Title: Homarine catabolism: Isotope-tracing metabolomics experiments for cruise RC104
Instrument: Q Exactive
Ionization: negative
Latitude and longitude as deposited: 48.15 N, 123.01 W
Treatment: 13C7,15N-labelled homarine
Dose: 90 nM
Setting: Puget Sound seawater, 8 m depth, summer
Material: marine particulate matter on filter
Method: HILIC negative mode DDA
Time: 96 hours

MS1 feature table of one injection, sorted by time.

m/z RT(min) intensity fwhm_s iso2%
160.051 24.21 3.2e5 48 -
190.061 24.21 2.0e5 15 -
106.016 24.21 1.2e5 8 -
108.044 24.21 1.2e5 32 -
62.996 24.24 3.7e6 55 -
390.371 24.24 1.7e5 11 -
337.887 24.25 1.2e5 24 -
61.017 24.26 5.9e5 3 -
61.001 24.26 4.1e5 4 -
61.017 24.29 3.4e5 6 -
344.877 24.29 3.0e5 38 -
601.800 24.29 2.5e5 9 -
484.838 24.29 1.6e5 32 -
458.858 24.29 1.5e5 37 -
71.012 24.29 1.4e5 33 -
410.866 24.29 1.2e5 12 -
304.403 24.30 1.5e5 18 -
337.389 24.31 1.6e5 49 -
61.115 24.33 4.3e5 16 -
158.035 24.36 1.6e5 40 -
166.025 24.36 1.2e5 42 -
100.998 24.37 6.2e5 5 -
61.000 24.37 4.1e5 8 -
124.014 24.37 3.1e5 4 -
149.035 24.37 2.3e5 41 -
109.003 24.37 2.0e5 34 -
121.003 24.37 1.3e5 21 -
189.041 24.37 1.3e5 41 -
149.054 24.37 1.2e5 34 -
218.068 24.37 1.2e5 24 -
86.023 24.39 1.9e6 64 -
65.997 24.39 1.4e6 33 -
123.019 24.39 7.0e5 15 -
214.079 24.39 1.4e5 36 -
118.003 24.39 1.2e5 34 -
137.054 24.40 1.4e5 54 -
61.001 24.43 4.3e5 6 -
357.883 24.44 1.2e5 17 -
496.834 24.46 1.1e5 26 -
142.025 24.47 1.2e5 27 -
